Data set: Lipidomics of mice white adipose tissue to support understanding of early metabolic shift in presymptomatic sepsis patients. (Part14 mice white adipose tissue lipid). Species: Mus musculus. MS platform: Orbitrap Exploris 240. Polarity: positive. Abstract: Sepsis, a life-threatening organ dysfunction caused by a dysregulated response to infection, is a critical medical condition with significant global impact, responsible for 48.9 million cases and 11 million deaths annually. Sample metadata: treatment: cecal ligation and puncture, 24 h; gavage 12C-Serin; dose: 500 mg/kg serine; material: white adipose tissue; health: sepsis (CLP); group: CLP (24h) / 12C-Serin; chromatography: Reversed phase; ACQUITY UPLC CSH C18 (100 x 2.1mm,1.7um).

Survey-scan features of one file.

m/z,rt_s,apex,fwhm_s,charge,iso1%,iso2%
1120.223,811,1.3e6,5,1,63,45
1085.346,811,9.9e5,3,1,87,59
1165.282,811,9.5e5,5,1,63,30
1010.251,811,7.0e5,4,-,-,-
1174.287,811,5.8e5,4,-,-,-
1287.273,811,5.2e5,8,-,-,-
1148.253,811,4.1e5,3,-,-,-
959.882,811,3.9e5,3,-,-,-
1124.835,811,3.5e5,4,-,-,-
774.637,811,3.1e5,7,1,56,-
964.780,811,2.9e5,10,-,-,-
1160.263,811,2.9e5,6,1,113,-
802.249,812,6.9e5,5,1,61,53
950.203,812,5.6e5,5,1,76,-
1284.276,812,5.3e5,7,-,-,-
686.441,812,3.9e5,16,-,-,-
1209.275,812,3.4e5,10,-,-,-
708.512,812,1.9e6,40,-,-,-
1222.252,812,5.6e5,5,1,115,-
1225.248,812,4.3e5,14,-,-,-
1221.345,812,3.7e5,5,-,-,-
979.229,812,2.9e5,3,-,-,-
817.193,813,3.0e6,3,1,79,66
862.287,813,2.1e6,4,-,-,-
863.288,813,2.1e6,3,1,85,47
945.200,813,1.8e6,3,1,75,80
999.292,813,1.6e6,5,-,-,-
929.222,813,9.1e5,3,-,-,-
930.223,813,8.8e5,3,-,-,-
950.284,813,4.5e5,3,-,-,-
1104.191,813,3.3e5,7,1,62,-
629.512,814,3.4e6,4,1,40,-
980.333,814,2.4e6,4,1,85,77
645.486,814,1.2e6,3,-,-,-
673.481,814,9.9e5,3,-,-,-
931.220,814,9.8e5,3,1,60,-
1285.275,814,6.7e5,7,1,97,-
288.922,814,5.0e5,14,-,-,-
701.409,814,4.3e5,12,-,-,-
1341.336,814,4.2e5,6,1,98,-
1299.344,814,3.9e5,3,1,77,-
1446.158,814,3.7e5,5,1,137,-
1115.319,814,8.0e5,3,1,90,-
1386.192,814,7.7e5,3,1,105,-
686.572,814,5.1e5,3,-,-,-
1256.281,814,4.2e5,5,-,-,-
695.602,814,3.8e5,3,-,-,-
1346.239,814,3.4e5,7,-,-,-
1008.359,815,3.2e6,3,1,88,76
1058.254,815,2.6e6,6,1,89,69
730.575,815,1.8e6,4,-,-,-
908.277,815,1.6e6,3,1,64,68
889.233,815,1.4e6,7,-,-,-
1007.344,815,1.4e6,3,-,-,-
1009.164,815,1.3e6,3,1,43,-
1031.280,815,8.9e5,2,-,-,-
951.290,815,5.7e5,4,-,-,-
616.462,815,3.7e5,5,-,-,-
890.233,816,1.3e6,3,1,69,-
223.063,816,7.3e5,2,-,-,-
628.195,816,6.2e5,38,-,-,-
650.572,816,3.9e6,4,1,49,-
655.527,816,2.1e6,3,-,-,-
268.978,817,2.8e6,4,-,-,-
227.451,817,9.9e5,4,-,-,-
445.120,817,9.1e5,5,-,-,-
548.503,817,8.3e5,24,-,-,-
344.976,817,8.2e5,4,-,-,-
359.028,817,4.0e6,4,1,28,-
203.086,817,3.9e6,4,-,-,-
1112.289,817,3.9e6,3,1,101,46
299.061,817,3.5e6,4,1,18,24
1111.288,817,3.1e6,3,-,-,-
1173.340,817,3.0e6,3,-,-,-
1148.108,817,2.8e6,3,-,-,-
1372.364,817,2.1e6,4,1,84,-
286.586,817,1.6e6,3,-,-,-
429.089,817,1.6e6,5,-,-,-
1132.299,817,1.6e6,3,-,-,-
780.590,817,1.6e6,5,1,77,-
225.043,817,1.5e6,5,-,-,-
308.026,817,1.3e6,3,-,-,-
287.086,817,1.3e6,4,-,-,-
286.836,817,1.3e6,3,-,-,-
287.077,817,1.2e6,3,-,-,-
415.037,817,1.1e6,5,-,-,-
709.515,817,1.1e6,25,-,-,-
1370.362,817,9.6e5,6,1,116,-
287.335,817,9.4e5,3,-,-,-
281.051,817,8.3e5,5,-,-,-
285.010,818,2.8e6,4,-,-,-
341.018,818,7.9e5,5,-,-,-
1251.284,819,3.4e6,15,1,99,69
673.480,819,2.7e6,3,-,-,-
1250.283,819,2.6e6,16,-,-,-
708.613,819,1.6e6,6,1,55,-
694.599,819,1.4e6,5,-,-,-
851.638,819,1.4e6,3,-,-,-
657.507,819,2.9e6,5,1,60,-
817.194,819,2.0e6,3,1,83,-
929.270,819,1.8e6,3,-,-,-
983.329,819,1.5e6,3,-,-,-
814.284,820,4.0e6,3,1,79,68
980.333,820,2.8e6,3,1,78,-
790.632,820,1.6e6,4,-,-,-
1118.225,820,1.5e6,3,1,102,96
953.302,820,1.4e6,3,1,89,-
693.565,820,1.3e6,3,-,-,-
723.532,820,1.1e6,18,-,-,-
1298.343,820,1.0e6,10,1,88,-
1296.343,820,8.9e5,10,-,-,-
1117.233,820,7.4e5,3,-,-,-
1025.362,820,7.0e5,3,-,-,-
1142.209,820,5.4e5,3,-,-,-
1156.187,820,5.2e5,3,1,115,-
685.436,820,5.1e5,4,-,-,-
629.196,820,4.4e5,16,-,-,-
624.237,820,3.2e5,16,-,-,-
1162.281,821,1.5e6,10,1,105,-
1178.281,821,1.4e6,4,1,71,45
816.648,821,1.1e6,8,-,-,-
998.288,821,1.0e6,4,1,100,97
659.484,821,8.9e5,3,-,-,-
734.630,821,3.7e6,6,1,54,16
720.614,821,3.7e6,5,1,50,13
699.496,821,3.4e6,5,1,46,-
684.239,821,3.4e6,3,1,69,54
1132.274,821,3.3e6,3,1,101,-
707.598,821,2.1e6,7,-,-,-
628.587,821,1.1e6,3,1,41,-
1252.029,821,9.5e5,3,1,81,39
569.514,821,9.1e5,3,1,55,-
653.466,821,6.8e5,3,-,-,-
1084.344,821,4.2e5,3,-,-,-
1086.344,821,4.0e5,3,-,-,-
686.442,821,3.6e5,3,-,-,-
1238.263,821,3.3e5,3,-,-,-
1223.251,821,3.3e5,6,-,-,-
1431.236,822,4.1e5,3,1,78,-
698.592,822,3.7e5,8,-,-,-
1325.311,822,3.5e5,5,-,-,-
1289.268,822,3.3e5,6,-,-,-
1442.256,823,2.9e6,5,-,-,-
1414.223,823,4.9e5,3,1,140,-
911.276,823,4.8e5,8,-,-,-
1429.234,823,4.0e5,5,-,-,-
1256.278,823,3.5e5,7,-,-,-
1284.277,823,9.3e5,16,-,-,-
565.567,823,6.7e5,16,-,-,-
826.675,823,5.9e5,3,-,-,-
1268.251,823,5.8e5,3,-,-,-
675.471,823,4.9e5,3,-,-,-
668.615,824,2.4e6,7,1,41,-
679.483,824,1.6e6,4,-,-,-
800.661,824,9.8e5,4,1,56,-
756.591,824,7.6e5,4,-,-,-
1129.373,824,4.5e5,7,-,-,-
1400.302,824,2.8e5,5,-,-,-
685.499,825,1.7e6,4,1,43,-
1207.079,825,1.5e6,3,1,87,-
1228.009,825,1.5e6,3,1,80,48
642.594,825,1.1e6,3,-,-,-
1122.220,825,6.4e5,3,-,-,-
747.468,825,6.2e5,4,-,-,-
964.781,825,6.1e5,7,1,59,-
694.447,825,5.9e5,4,-,-,-
242.121,825,4.3e5,6,-,-,-
297.082,825,3.6e5,14,-,-,-
937.753,825,3.3e5,7,-,-,-
596.222,825,3.0e5,5,-,-,-
283.175,825,2.9e5,14,-,-,-
950.324,825,2.6e6,3,1,83,-
964.332,825,1.7e6,3,1,63,-
978.354,825,1.3e6,3,1,81,-
1324.172,825,1.3e6,3,1,82,-
1286.271,825,1.2e6,29,1,72,-
1263.053,825,8.4e5,3,-,-,-
1338.189,825,7.9e5,3,1,114,-
1304.056,825,7.5e5,3,1,109,-
1206.295,825,5.6e5,6,-,-,-
371.241,825,4.4e5,14,-,-,-
637.560,825,4.3e5,14,-,-,-
702.488,825,3.9e5,6,-,-,-
1026.284,825,3.8e5,3,-,-,-
1255.191,825,3.7e5,5,1,76,-
1265.344,825,3.7e5,8,1,124,-
512.416,825,3.6e5,5,-,-,-
368.425,825,3.2e5,14,-,-,-
584.472,825,3.1e5,5,-,-,-
725.511,826,3.5e6,4,1,48,15
683.498,826,1.4e6,3,-,-,-
1446.157,826,1.2e6,5,1,130,-
909.281,826,1.2e6,7,-,-,-
910.275,826,1.1e6,7,-,-,-
1297.343,826,1.1e6,10,-,-,-
776.232,826,6.6e5,12,-,-,-
537.535,826,5.1e5,14,-,-,-
341.305,826,5.1e5,3,-,-,-
1353.409,826,4.7e5,5,-,-,-
228.105,826,4.2e5,14,-,-,-
1401.302,826,4.1e5,14,-,-,-
889.233,827,3.4e6,4,-,-,-
693.564,827,2.7e6,4,1,46,-
908.278,827,1.2e6,8,-,-,-
1208.284,827,1.1e6,10,1,102,85
945.200,827,6.2e5,3,1,66,79
1042.230,827,4.6e5,13,-,-,-
554.176,827,4.4e5,15,-,-,-
912.273,827,4.0e5,5,-,-,-
258.098,827,3.2e5,9,-,-,-
890.233,827,3.1e6,4,1,82,46
688.610,827,2.8e6,4,1,40,34
1133.274,827,2.4e6,6,-,-,-
1024.219,827,9.6e5,3,1,70,-
817.193,827,8.6e5,4,-,-,-
1345.239,827,7.3e5,11,1,80,70
734.514,827,7.2e5,3,-,-,-
1166.283,827,5.2e5,5,-,-,-
778.231,827,3.1e5,14,-,-,-
1266.204,828,3.8e6,3,-,-,-
694.634,828,1.8e6,4,1,53,23
705.499,828,1.7e6,4,-,-,-
1162.282,828,1.4e6,3,-,-,-
706.501,828,1.3e6,4,-,-,-
1263.194,828,8.8e5,3,-,-,-
610.541,828,8.6e5,3,-,-,-
818.195,828,8.4e5,4,1,58,-
1023.219,828,8.0e5,4,-,-,-
701.485,828,5.7e5,4,-,-,-
1043.225,828,5.3e5,13,1,94,-
552.571,828,5.1e5,3,-,-,-
652.588,828,4.9e5,7,-,-,-
1262.194,828,4.5e5,6,-,-,-
634.541,828,4.1e5,14,-,-,-
1087.285,828,3.9e5,4,-,-,-
432.280,828,3.3e5,16,-,-,-
1114.314,829,1.5e6,3,1,110,-
711.514,829,1.5e6,5,1,49,-
1280.040,829,1.1e6,3,1,87,-
764.639,829,1.0e6,6,1,56,-
1224.330,829,7.8e5,4,1,75,-
773.484,829,6.7e5,5,-,-,-
300.145,829,6.6e5,16,-,-,-
728.502,829,5.8e5,4,-,-,-
703.214,829,4.9e5,16,-,-,-
682.580,829,4.4e5,3,-,-,-
689.522,829,3.8e5,4,-,-,-
685.203,829,3.4e5,7,-,-,-
239.149,829,2.9e5,8,-,-,-
1117.314,829,1.1e6,3,-,-,-
1402.302,829,4.2e5,15,1,75,-
526.431,829,3.9e5,7,-,-,-
841.472,829,3.2e5,4,-,-,-
790.655,830,9.8e5,5,1,54,-
795.610,830,5.1e5,4,-,-,-
1373.358,830,4.0e5,7,-,-,-
1305.974,830,3.6e5,6,1,92,-
1100.300,830,3.0e5,3,1,97,-
594.582,830,1.4e6,4,1,44,-
1142.220,830,1.0e6,4,-,-,-
1371.163,830,8.5e5,3,1,81,72
1427.226,830,7.3e5,3,1,112,85
1370.161,830,6.0e5,3,-,-,-
730.598,830,5.9e5,10,-,-,-
1426.225,830,4.5e5,3,-,-,-
1371.363,830,3.4e5,6,-,-,-
1086.160,831,3.7e6,3,1,93,103
1278.223,831,3.1e6,4,1,126,-
1204.240,831,2.4e6,5,1,112,105
1218.255,831,1.6e6,5,1,112,-
1143.221,831,1.3e6,4,1,86,60
1257.106,831,9.6e5,3,1,122,-
616.565,831,5.5e5,3,-,-,-
774.602,831,5.5e5,4,-,-,-
1203.227,831,5.3e5,5,-,-,-
1199.140,831,3.7e5,3,-,-,-
1306.253,831,3.7e5,3,-,-,-
1159.364,832,8.6e5,5,1,99,57
1041.253,832,7.4e5,3,-,-,-
1158.361,832,7.0e5,5,-,-,-
1040.253,832,6.8e5,4,-,-,-
810.681,832,6.2e5,3,-,-,-
1039.251,832,6.1e5,3,-,-,-
628.552,832,4.1e5,7,-,-,-
951.198,832,3.6e5,5,-,-,-
949.199,832,3.6e5,3,-,-,-
1272.248,832,3.4e5,7,-,-,-
1416.224,832,3.1e5,7,-,-,-
815.699,832,3.1e6,5,1,47,-
1269.267,832,1.4e6,5,1,74,56
578.587,832,1.4e6,3,1,39,-
651.677,832,6.2e5,3,-,-,-
667.570,832,6.0e5,4,-,-,-
1322.327,832,5.3e5,6,-,-,-
1082.255,833,3.4e6,3,1,96,94
1290.079,833,2.3e6,3,1,93,-
722.528,833,2.0e6,25,-,-,-
1444.381,833,1.7e6,3,1,121,-
692.582,833,1.4e6,4,1,53,-
789.684,833,1.4e6,4,1,42,-
341.305,833,1.2e6,3,-,-,-
1054.221,833,1.1e6,3,1,95,82
337.274,833,9.8e5,4,-,-,-
1324.323,833,9.7e5,7,1,68,-
647.562,833,8.6e5,3,1,39,-
1209.277,833,4.9e5,3,-,-,-
697.539,833,4.5e5,3,-,-,-
610.625,833,4.4e5,16,-,-,-
748.645,833,3.8e5,3,-,-,-
361.366,833,3.5e5,14,-,-,-
224.128,833,3.4e5,15,-,-,-
716.437,833,3.2e5,5,-,-,-
837.681,833,3.2e5,3,-,-,-
1327.311,833,3.0e5,6,-,-,-
922.769,833,2.8e5,5,-,-,-
692.619,834,2.8e6,3,1,41,-
706.635,834,2.6e6,3,1,51,-
629.551,834,1.1e6,4,-,-,-
1068.238,834,8.7e5,3,1,99,106
784.667,834,7.8e5,3,-,-,-
1072.236,834,3.5e5,3,-,-,-
698.255,834,2.2e6,5,1,68,47
1340.336,834,7.5e5,5,1,120,108
1388.288,834,4.8e5,3,-,-,-
668.595,835,2.4e6,3,1,58,-
719.702,835,1.8e6,3,-,-,-
628.603,835,1.5e6,4,-,-,-
709.514,835,1.0e6,25,-,-,-
1056.280,835,8.9e5,2,-,-,-
666.566,836,8.4e5,12,-,-,-
1224.157,836,3.0e6,3,-,-,-
299.062,836,2.4e6,6,-,-,-
620.598,836,1.9e6,4,1,52,-
268.978,836,1.7e6,4,-,-,-
285.010,836,1.4e6,5,-,-,-
1224.196,836,1.4e6,3,3,169,-
1205.324,836,1.3e6,3,1,106,-
305.342,836,9.3e5,4,-,-,-
305.841,836,9.0e5,3,-,-,-
1087.325,836,8.8e5,3,-,-,-
227.451,836,8.6e5,5,-,-,-
1288.270,836,7.7e5,14,-,-,-
1156.182,836,6.3e5,5,-,-,-
1221.490,837,4.0e6,3,-,-,-
1241.274,837,4.0e6,3,1,103,-
203.086,837,3.4e6,5,-,-,-
1261.372,837,3.1e6,4,-,-,-
1185.309,837,2.7e6,3,1,101,64
359.028,837,2.6e6,5,1,37,-
355.070,837,2.5e6,5,1,32,-
1172.305,837,2.4e6,4,1,117,-
1247.357,837,2.4e6,4,-,-,-
1312.193,837,2.1e6,5,1,68,65
1139.251,837,1.6e6,5,-,-,-
1310.195,837,1.3e6,5,1,109,-
1088.322,837,1.3e6,3,-,-,-
1141.206,837,1.2e6,5,-,-,-
1366.261,837,1.2e6,4,1,111,-
305.091,837,1.1e6,4,-,-,-
305.591,837,1.0e6,3,-,-,-
850.254,837,7.6e5,6,-,-,-
223.064,837,7.1e5,5,-,-,-
344.976,837,6.5e5,4,-,-,-
1163.286,838,2.4e6,3,1,95,46
1103.318,838,1.6e6,5,-,-,-
1162.282,838,1.5e6,5,-,-,-
429.089,838,9.7e5,4,-,-,-
1234.357,838,9.5e5,4,1,120,102
225.043,838,9.5e5,4,-,-,-
1370.363,838,7.8e5,5,-,-,-
1343.335,838,6.2e5,12,-,-,-
415.037,838,5.5e5,4,-,-,-
1382.289,838,3.5e6,8,-,-,-
823.667,838,2.4e6,4,1,61,-
764.574,838,1.6e6,10,-,-,-
1372.362,838,8.1e5,7,-,-,-
1140.210,838,8.0e5,5,-,-,-
827.700,838,7.4e5,7,-,-,-
1157.183,838,6.3e5,3,-,-,-
718.598,839,2.4e6,4,1,52,-
1085.380,839,1.5e6,3,-,-,-
1041.191,839,1.5e6,3,-,-,-
1332.224,839,1.5e6,7,-,-,-
1242.170,839,1.4e6,3,-,-,-
1285.274,839,1.3e6,26,-,-,-
964.252,839,1.3e6,3,1,90,-
1000.289,839,1.1e6,5,1,91,60
723.556,839,7.0e5,3,-,-,-
751.559,839,6.9e5,3,-,-,-
818.225,840,3.6e6,3,1,71,59
1082.374,840,3.0e6,3,1,100,-
936.306,840,1.5e6,3,1,91,89
692.582,840,1.4e6,3,-,-,-
982.297,840,1.3e6,3,1,94,92
685.436,840,1.2e6,14,-,-,-
1081.361,840,1.2e6,3,-,-,-
1279.226,840,1.2e6,3,1,110,-
963.249,840,1.1e6,3,-,-,-
750.559,840,8.5e5,34,-,-,-
1278.226,840,8.5e5,3,-,-,-
